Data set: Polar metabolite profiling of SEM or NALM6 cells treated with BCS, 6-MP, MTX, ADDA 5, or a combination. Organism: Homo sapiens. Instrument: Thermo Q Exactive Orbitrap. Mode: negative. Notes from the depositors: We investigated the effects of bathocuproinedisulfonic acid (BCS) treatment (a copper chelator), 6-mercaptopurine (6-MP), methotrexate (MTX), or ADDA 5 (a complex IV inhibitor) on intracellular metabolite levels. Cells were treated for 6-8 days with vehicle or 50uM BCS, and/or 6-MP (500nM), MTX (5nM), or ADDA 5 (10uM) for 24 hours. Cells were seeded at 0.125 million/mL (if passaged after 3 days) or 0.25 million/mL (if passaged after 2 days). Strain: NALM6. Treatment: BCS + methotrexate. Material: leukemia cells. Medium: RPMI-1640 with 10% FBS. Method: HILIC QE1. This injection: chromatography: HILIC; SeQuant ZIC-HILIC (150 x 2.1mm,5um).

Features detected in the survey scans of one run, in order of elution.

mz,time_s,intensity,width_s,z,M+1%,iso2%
396.033,144,4.8e6,5,1,16,-
279.993,144,4.7e6,5,1,8,-
272.051,144,4.0e6,5,1,11,-
346.051,144,3.9e6,5,1,14,-
379.007,144,3.9e6,5,1,15,-
278.013,144,3.6e6,5,-,-,-
491.107,144,3.2e6,6,1,22,-
302.061,144,2.8e6,5,-,-,-
561.149,144,2.8e6,6,1,32,-
225.034,144,2.8e6,4,-,-,-
471.993,144,2.6e6,5,1,27,-
324.019,144,2.6e6,4,-,-,-
257.982,144,2.5e6,4,1,11,17
380.057,144,2.5e6,5,1,21,-
274.003,144,2.4e6,4,1,29,17
260.029,144,2.2e6,4,-,-,-
229.023,144,1.9e6,5,-,-,-
428.003,144,1.9e6,5,1,18,16
245.972,144,1.8e6,4,-,-,-
424.992,144,1.8e6,5,1,23,-
560.993,144,1.7e6,6,1,25,2
362.046,144,1.5e6,4,-,-,-
267.099,144,1.4e6,5,-,-,-
260.050,144,1.4e6,5,-,-,-
242.177,144,1.3e6,5,-,-,-
110.025,144,1.2e6,11,-,-,-
552.094,144,9.6e5,6,-,-,-
339.084,144,9.6e5,5,-,-,-
267.063,144,9.4e5,5,-,-,-
519.072,144,9.0e5,5,-,-,-
490.883,144,8.8e5,5,-,-,-
385.036,144,8.6e5,5,-,-,-
507.101,144,8.3e5,5,-,-,-
351.004,144,8.1e5,4,-,-,-
520.069,144,8.1e5,5,-,-,-
513.068,144,7.6e5,5,-,-,-
290.061,144,7.6e5,6,-,-,-
534.048,144,7.5e5,6,-,-,-
353.007,144,7.4e5,5,-,-,-
373.992,144,7.1e5,6,-,-,-
250.018,144,7.0e5,4,-,-,-
394.993,144,6.9e5,4,-,-,-
312.997,144,6.7e5,4,-,-,-
232.073,144,6.6e5,4,-,-,-
222.000,144,6.5e5,4,-,-,-
661.057,144,6.4e5,6,-,-,-
256.237,144,6.2e5,5,-,-,-
222.982,144,6.2e5,4,-,-,-
247.073,144,6.1e5,5,-,-,-
322.003,144,6.0e5,5,-,-,-
340.068,144,6.0e5,5,-,-,-
287.052,144,6.0e5,5,-,-,-
602.121,144,5.9e5,5,-,-,-
229.959,144,5.9e5,5,-,-,-
398.004,144,5.8e5,5,-,-,-
350.976,144,5.8e5,5,-,-,-
323.090,144,5.8e5,5,-,-,-
263.068,144,5.6e5,6,-,-,-
476.078,144,5.5e5,4,-,-,-
376.062,144,5.4e5,5,-,-,-
513.089,144,5.3e5,5,-,-,-
403.127,144,5.2e5,5,-,-,-
285.995,144,5.0e5,5,-,-,-
350.046,144,5.0e5,4,-,-,-
300.046,144,4.9e5,5,-,-,-
426.939,144,4.8e5,5,-,-,-
223.073,144,4.4e5,6,-,-,-
535.050,144,4.3e5,5,-,-,-
623.096,144,4.2e5,6,-,-,-
316.040,144,4.2e5,5,-,-,-
249.088,144,4.0e5,5,-,-,-
333.014,144,4.0e5,5,-,-,-
248.104,144,3.9e5,5,-,-,-
425.109,144,3.9e5,5,-,-,-
271.058,144,3.9e5,5,-,-,-
326.976,144,3.8e5,5,-,-,-
600.105,144,3.7e5,5,-,-,-
624.102,144,3.6e5,5,-,-,-
302.991,144,3.6e5,5,-,-,-
582.094,144,3.5e5,5,-,-,-
239.031,144,3.5e5,5,-,-,-
331.141,144,3.5e5,5,-,-,-
245.033,144,3.5e5,5,-,-,-
233.057,144,3.4e5,5,-,-,-
309.019,144,3.4e5,5,-,-,-
327.082,144,3.3e5,5,-,-,-
557.045,144,3.2e5,5,-,-,-
320.071,144,3.2e5,5,-,-,-
341.046,144,3.2e5,5,-,-,-
75.009,149,7.5e5,61,-,-,-
101.025,149,4.0e5,16,-,-,-
518.052,150,5.2e6,4,-,-,-
278.013,150,5.0e6,6,1,10,6
277.029,150,5.0e6,6,-,-,-
236.003,150,4.8e6,5,1,9,-
324.019,150,4.3e6,6,-,-,-
381.002,150,3.6e6,6,1,20,-
334.051,150,3.4e6,5,1,14,-
135.061,150,3.2e6,6,-,-,-
497.094,150,3.2e6,5,1,24,-
380.056,150,3.0e6,6,-,-,-
279.993,150,3.0e6,5,1,5,-
253.047,150,2.9e6,5,1,16,-
226.018,150,2.7e6,6,-,-,-
379.007,150,2.6e6,6,-,-,-
422.997,150,2.5e6,6,-,-,-
112.041,150,2.2e6,11,-,-,-
561.149,150,2.2e6,4,1,25,3
413.954,150,2.2e6,5,1,16,20
167.046,150,2.0e6,16,-,-,-
94.030,150,1.8e6,11,-,-,-
229.023,150,1.8e6,6,1,4,-
552.094,150,1.7e6,6,1,23,-
396.033,150,1.6e6,4,-,-,-
93.046,150,1.5e6,11,-,-,-
290.061,150,1.4e6,6,1,29,-
471.992,150,1.3e6,6,1,20,-
424.992,150,1.3e6,6,1,19,-
519.071,150,1.2e6,13,1,51,-
260.035,150,1.0e6,6,-,-,-
260.050,150,1.0e6,13,1,26,-
428.003,150,9.9e5,7,-,-,-
111.057,150,9.8e5,11,-,-,-
135.014,150,9.8e5,6,-,-,-
346.051,150,9.6e5,6,-,-,-
263.068,150,9.5e5,6,-,-,-
86.025,150,8.1e5,14,-,-,-
476.078,150,7.9e5,13,-,-,-
107.025,150,7.7e5,6,-,-,-
267.099,150,7.7e5,8,-,-,-
339.084,150,7.6e5,6,-,-,-
115.077,150,7.4e5,8,-,-,-
385.035,150,7.3e5,6,-,-,-
461.042,150,7.2e5,8,-,-,-
259.054,150,7.1e5,6,-,-,-
103.030,150,7.0e5,6,-,-,-
136.028,150,6.9e5,6,-,-,-
135.046,150,6.7e5,6,-,-,-
602.121,150,6.7e5,6,1,17,-
788.546,150,6.4e5,18,-,-,-
662.982,150,6.2e5,10,-,-,-
448.083,150,6.1e5,7,-,-,-
624.103,150,6.1e5,6,1,36,-
362.046,150,5.9e5,8,-,-,-
513.067,150,5.5e5,4,-,-,-
260.530,150,5.5e5,13,-,-,-
172.052,150,5.0e5,6,-,-,-
312.996,150,5.0e5,9,-,-,-
477.117,150,4.9e5,4,-,-,-
373.992,150,4.9e5,4,-,-,-
618.116,150,4.6e5,6,1,20,-
234.089,150,4.1e5,6,-,-,-
238.036,150,4.1e5,8,-,-,-
234.041,150,3.9e5,6,-,-,-
429.919,150,3.9e5,5,-,-,-
386.084,150,3.8e5,4,-,-,-
353.007,150,3.8e5,8,-,-,-
244.997,150,3.8e5,5,-,-,-
248.105,150,3.8e5,8,-,-,-
91.030,150,3.7e5,10,-,-,-
482.256,150,3.7e5,8,-,-,-
212.003,150,3.7e5,8,-,-,-
275.008,150,3.7e5,5,-,-,-
312.291,150,3.6e5,5,-,-,-
551.056,150,3.5e5,5,-,-,-
235.084,150,3.4e5,5,-,-,-
197.003,150,3.3e5,10,-,-,-
245.039,150,3.3e5,4,-,-,-
515.035,150,3.3e5,8,-,-,-
267.063,150,3.2e5,4,-,-,-
549.095,150,3.2e5,5,-,-,-
351.004,151,4.2e5,6,-,-,-
177.031,152,5.1e6,13,-,-,-
133.041,152,4.9e6,6,-,-,-
109.041,152,4.5e6,19,-,-,-
136.054,152,4.1e6,6,-,-,-
122.025,152,3.7e6,14,-,-,-
105.046,152,3.6e6,6,-,-,-
106.017,152,3.1e6,6,-,-,-
143.980,152,2.6e6,6,-,-,-
123.057,152,2.5e6,6,-,-,-
134.049,152,2.2e6,6,-,-,-
766.541,152,2.1e6,19,-,-,-
140.035,152,1.4e6,18,-,-,-
257.982,152,1.4e6,6,-,-,-
123.020,152,1.4e6,14,-,-,-
126.996,152,1.2e6,6,-,-,-
129.056,152,1.2e6,10,-,-,-
192.067,152,1.2e6,13,-,-,-
157.123,152,1.1e6,37,-,-,-
119.025,152,9.5e5,6,-,-,-
302.061,152,8.8e5,13,-,-,-
237.088,152,8.5e5,6,-,-,-
322.003,152,7.9e5,7,1,6,-
137.025,152,6.6e5,16,-,-,-
145.014,152,6.4e5,34,-,-,-
152.035,152,6.2e5,19,-,-,-
198.041,152,6.1e5,6,-,-,-
143.071,152,6.0e5,18,-,-,-
108.046,152,5.4e5,6,-,-,-
122.038,152,5.0e5,10,-,-,-
199.170,152,4.5e5,6,-,-,-
356.045,152,4.3e5,10,-,-,-
157.087,152,4.2e5,6,-,-,-
131.072,152,3.8e5,6,-,-,-
126.986,152,3.6e5,10,-,-,-
171.103,152,3.4e5,10,-,-,-
185.082,152,3.3e5,6,-,-,-
124.040,152,3.2e5,6,-,-,-
591.159,153,3.7e6,6,1,26,-
620.042,153,2.2e6,11,1,26,8
260.029,153,2.0e6,5,-,-,-
366.067,153,1.4e6,6,-,-,-
81.046,153,8.7e5,11,-,-,-
393.041,153,7.2e5,8,-,-,-
381.060,153,5.1e5,9,-,-,-
325.022,153,4.8e5,8,-,-,-
371.002,153,4.2e5,7,-,-,-
386.044,153,4.1e5,12,-,-,-
636.037,153,4.0e5,14,1,20,-
261.088,153,3.9e5,11,-,-,-
424.001,153,3.3e5,11,-,-,-
332.035,153,3.2e5,5,-,-,-
80.965,155,1.8e6,13,-,-,-
74.025,155,4.4e5,13,-,-,-
383.987,157,1.6e6,8,-,-,-
291.994,157,1.1e6,6,-,-,-
76.970,157,1.1e6,11,-,-,-
350.009,157,8.9e5,6,-,-,-
642.024,157,4.6e5,10,-,-,-
381.949,157,4.3e5,10,-,-,-
137.036,158,5.4e6,16,1,8,-
764.971,158,3.9e6,8,1,36,-
205.062,158,2.0e6,14,-,-,-
219.078,158,1.2e6,18,-,-,-
139.051,158,1.1e6,19,-,-,-
211.098,158,1.0e6,14,-,-,-
119.062,158,9.7e5,10,-,-,-
101.061,158,8.9e5,16,-,-,-
403.964,158,8.4e5,8,1,10,-
183.012,158,7.6e5,19,-,-,-
95.980,158,7.6e5,11,-,-,-
381.962,158,7.1e5,11,-,-,-
225.052,158,6.3e5,8,-,-,-
292.040,158,5.5e5,6,-,-,-
210.041,158,5.5e5,19,-,-,-
151.040,158,5.3e5,14,-,-,-
351.084,159,4.3e5,19,-,-,-
255.233,160,5.1e6,11,1,17,-
138.002,160,5.1e6,8,-,-,-
410.961,160,4.9e6,3,1,9,8
545.046,160,4.8e6,3,1,22,3
185.003,160,4.6e6,11,-,-,-
257.982,160,4.5e6,3,1,13,-
306.020,160,4.5e6,5,1,9,-
306.986,160,4.3e6,5,1,13,-
426.955,160,4.2e6,3,1,21,-
179.046,160,4.2e6,13,1,10,-
407.002,160,3.6e6,5,1,14,-
265.029,160,3.5e6,10,1,11,-
126.012,160,3.5e6,10,-,-,-
164.989,160,3.4e6,13,-,-,-
226.018,160,3.1e6,11,1,15,-
352.992,160,3.0e6,3,-,-,-
522.084,160,3.0e6,6,1,16,-
490.882,160,2.9e6,3,-,-,-
210.023,160,2.8e6,8,-,-,-
309.019,160,2.8e6,12,-,-,-
168.013,160,2.8e6,11,-,-,-
261.937,160,2.7e6,11,-,-,-
379.008,160,2.5e6,5,1,26,-
353.100,160,2.5e6,6,1,13,-
449.013,160,2.5e6,5,1,19,-
150.002,160,2.4e6,6,-,-,-
284.024,160,2.3e6,5,1,20,-
283.265,160,2.2e6,13,1,20,-
183.984,160,2.1e6,10,-,-,-
577.090,160,2.1e6,3,1,18,-
235.073,160,1.9e6,6,1,18,-
338.100,160,1.9e6,5,-,-,-
191.047,160,1.9e6,11,-,-,-
136.040,160,1.9e6,13,-,-,-
266.013,160,1.8e6,10,1,18,-
293.176,160,1.8e6,12,-,-,-
416.096,160,1.8e6,3,-,-,-
378.041,160,1.7e6,5,1,8,-
468.019,160,1.7e6,4,1,27,-
222.982,160,1.7e6,5,-,-,-
275.068,160,1.6e6,5,-,-,-
151.010,160,1.6e6,6,-,-,-
605.972,160,1.6e6,3,1,23,5
242.177,160,1.6e6,12,-,-,-
217.062,160,1.6e6,10,-,-,-
195.041,160,1.5e6,22,-,-,-
165.031,160,1.5e6,18,-,-,-
195.078,160,1.5e6,11,-,-,-
290.061,160,1.5e6,5,-,-,-
167.005,160,1.4e6,10,-,-,-
182.046,160,1.4e6,13,-,-,-
151.981,160,1.4e6,8,-,-,-
293.079,160,1.3e6,5,-,-,-
190.055,160,1.3e6,11,-,-,-
722.019,160,1.3e6,10,-,-,-
350.046,160,1.3e6,12,-,-,-
149.072,160,1.3e6,10,-,-,-
120.999,160,1.2e6,10,-,-,-
172.958,160,1.1e6,8,-,-,-
245.972,160,1.1e6,2,-,-,-
192.054,160,1.1e6,10,-,-,-
236.068,160,1.1e6,10,-,-,-
398.970,160,1.1e6,3,-,-,-
323.089,160,1.1e6,5,-,-,-
167.083,160,1.1e6,11,-,-,-
204.078,160,1.0e6,18,-,-,-
389.076,160,1.0e6,3,-,-,-
186.114,160,9.5e5,11,-,-,-
548.063,160,9.5e5,5,1,9,-
747.051,160,9.4e5,6,-,-,-
137.007,160,9.2e5,11,-,-,-
736.089,160,9.2e5,6,-,-,-
492.878,160,9.1e5,3,-,-,-
292.987,160,9.0e5,6,-,-,-
692.993,160,8.9e5,4,1,36,9
233.057,160,8.8e5,6,-,-,-
247.073,160,8.7e5,6,-,-,-
154.948,160,8.2e5,6,-,-,-
364.992,160,8.1e5,12,-,-,-
341.025,160,8.0e5,11,-,-,-
175.051,160,7.8e5,11,-,-,-
197.976,160,7.5e5,6,-,-,-
444.977,160,7.4e5,5,-,-,-
225.034,160,7.4e5,3,-,-,-
316.040,160,7.3e5,11,-,-,-
161.990,160,7.2e5,10,-,-,-
394.072,160,7.2e5,12,-,-,-
265.083,160,7.2e5,7,-,-,-
392.056,160,7.1e5,13,-,-,-
147.020,160,7.0e5,11,-,-,-
245.057,160,6.9e5,12,-,-,-
125.007,160,6.9e5,10,-,-,-
415.007,160,6.4e5,5,-,-,-
136.994,160,6.4e5,10,-,-,-
533.993,160,6.3e5,4,-,-,-
189.067,160,6.0e5,8,-,-,-
223.073,160,5.9e5,5,-,-,-
223.036,160,5.9e5,5,-,-,-
200.998,160,5.7e5,19,-,-,-
177.067,160,5.7e5,11,-,-,-
363.013,160,5.5e5,5,-,-,-
173.072,160,5.5e5,6,-,-,-
238.018,160,5.5e5,5,-,-,-
236.106,160,5.5e5,3,-,-,-
194.046,160,5.5e5,18,-,-,-
288.046,160,5.5e5,5,-,-,-
198.005,160,5.4e5,21,-,-,-
269.079,160,5.4e5,6,-,-,-
227.202,160,5.4e5,12,-,-,-
164.036,160,5.4e5,10,-,-,-
410.064,160,5.4e5,10,-,-,-
153.031,160,5.3e5,13,-,-,-
254.013,160,5.3e5,4,-,-,-
207.041,160,5.2e5,14,-,-,-
251.027,160,5.2e5,5,-,-,-
424.959,160,5.0e5,4,-,-,-
231.078,160,5.0e5,13,-,-,-
489.091,160,5.0e5,8,-,-,-
176.035,160,5.0e5,10,-,-,-
458.067,160,4.9e5,19,-,-,-
300.045,160,4.9e5,14,-,-,-
319.970,160,4.9e5,5,-,-,-
283.010,160,4.8e5,5,-,-,-
206.094,160,4.7e5,10,-,-,-
305.078,160,4.7e5,13,-,-,-
239.068,160,4.6e5,3,-,-,-
380.975,160,4.5e5,10,-,-,-
335.089,160,4.4e5,8,-,-,-
336.084,160,4.3e5,13,-,-,-
240.052,160,4.3e5,5,-,-,-
185.991,160,4.3e5,6,-,-,-
120.033,160,4.3e5,6,-,-,-
242.013,160,4.2e5,4,-,-,-
248.974,160,4.2e5,4,-,-,-
249.088,160,4.1e5,19,-,-,-
276.045,160,4.1e5,14,-,-,-
392.009,160,4.1e5,5,-,-,-
557.045,160,4.1e5,14,-,-,-
251.068,160,4.0e5,6,-,-,-
400.967,160,4.0e5,3,-,-,-
429.920,160,4.0e5,5,-,-,-
205.160,160,4.0e5,10,-,-,-
221.057,160,4.0e5,6,-,-,-
296.043,160,3.9e5,11,-,-,-
241.218,160,3.9e5,5,-,-,-
237.125,160,3.8e5,12,-,-,-
315.061,160,3.8e5,6,-,-,-
259.020,160,3.8e5,4,-,-,-
664.111,160,3.8e5,5,-,-,-
244.047,160,3.8e5,5,-,-,-
371.017,160,3.7e5,12,-,-,-
325.105,160,3.7e5,5,-,-,-
